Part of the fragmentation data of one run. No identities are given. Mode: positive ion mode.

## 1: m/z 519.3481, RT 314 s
m/e,Relative
102.067,4
110.070,4
124.079,4
133.064,4
139.963,3
152.042,3
155.012,3
184.073,25
192.883,3
206.022,3
218.100,4
227.082,3
255.060,5
259.088,4
261.844,3
263.161,4
273.979,3
284.887,4
311.917,4
315.162,3
335.255,3
351.214,3
362.842,3
379.081,3
379.159,3
501.246,3
516.328,3
519.348,100

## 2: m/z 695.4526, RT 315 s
m/e,Relative
179.063,3
189.089,3
242.102,4
277.183,4
336.122,4
367.850,4
377.214,4
388.129,3
412.926,3
420.713,3
422.337,3
424.182,4
433.091,3
437.192,5
438.192,5
449.160,3
456.447,4
457.705,4
475.138,5
558.042,3
560.882,4
575.498,3
591.942,6
620.710,4
622.030,6
650.978,4
651.484,3
695.452,100

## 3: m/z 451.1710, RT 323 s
m/e,Relative
98.990,14
133.065,16
133.929,12
134.072,10
144.073,10
158.109,12
189.037,11
216.146,10
219.205,11
275.131,10
285.014,11
294.836,10
301.823,10
303.209,10
312.261,16
313.214,11
313.276,10
315.981,11
321.942,11
325.740,11
327.195,10
341.254,11
348.181,10
348.727,10
391.079,10
393.757,13
442.704,10
451.169,100

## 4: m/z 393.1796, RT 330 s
m/e,Relative
121.099,6
137.048,6
149.010,6
155.986,6
159.050,6
165.002,6
174.993,7
175.024,6
184.077,7
209.969,6
215.040,6
240.105,7
248.017,6
255.898,6
264.915,6
268.932,6
275.089,6
279.159,6
282.166,6
286.967,7
288.083,6
290.927,6
294.819,6
309.177,6
321.211,8
369.880,6
391.239,9
393.177,100

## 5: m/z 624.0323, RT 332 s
m/e,Relative
477.987,4
540.005,11
558.015,3
622.029,100

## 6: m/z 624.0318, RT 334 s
m/e,Relative
393.971,3
475.993,3
477.987,4
540.005,12
558.015,5
622.029,100

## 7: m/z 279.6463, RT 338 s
m/e,Relative
104.106,42
105.071,8
112.991,23
118.922,8
125.000,23
131.000,14
135.924,14
136.931,41
139.033,14
149.021,7
154.942,38
162.946,55
163.017,8
166.060,21
172.953,10
179.108,7
180.956,34
181.024,11
184.072,100
192.957,26
198.969,13
208.004,8
210.967,18
216.975,8
222.017,6
228.981,10
240.028,8
240.098,7

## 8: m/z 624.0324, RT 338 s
m/e,Relative
393.970,4
455.986,3
475.993,3
477.988,6
540.005,12
558.016,4
622.028,100

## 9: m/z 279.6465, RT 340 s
m/e,Relative
104.107,39
112.990,44
124.999,40
130.998,12
133.100,20
136.931,34
136.997,11
139.030,15
154.941,24
156.891,25
162.946,58
163.026,11
166.060,22
167.918,14
170.914,15
172.952,17
180.955,64
181.000,12
184.073,100
184.909,15
192.956,20
195.940,20
196.915,11
198.969,23
213.925,12
228.983,15
240.098,18
241.113,16

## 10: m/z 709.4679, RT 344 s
m/e,Relative
104.112,1
109.103,1
115.073,1
149.076,1
177.109,1
184.072,2
243.120,1
249.051,1
257.035,1
282.236,1
300.874,1
311.205,1
344.213,1
370.202,1
372.082,1
417.072,1
429.516,1
435.171,1
437.191,2
441.246,1
474.120,1
508.100,1
528.929,1
552.678,1
594.600,1
635.425,1
680.330,1
709.468,100

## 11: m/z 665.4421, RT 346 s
m/e,Relative
120.079,1
159.050,1
170.001,1
222.134,1
227.109,1
228.180,1
243.086,1
291.043,1
371.128,1
372.907,1
375.849,1
393.181,1
394.183,1
538.887,1
540.008,1
545.231,1
547.215,1
559.668,1
564.229,1
566.606,1
568.197,1
589.946,1
615.674,1
622.026,14
623.024,1
643.311,1
650.363,1
665.442,100

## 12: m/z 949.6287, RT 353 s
m/e,Relative
104.107,13
184.073,28
478.332,12
496.341,100
497.343,24
498.342,10

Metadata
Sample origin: Homo sapiens
Acquired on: maXis
Method: organic extract, maXis
Material: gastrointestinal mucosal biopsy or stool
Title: Human dataset
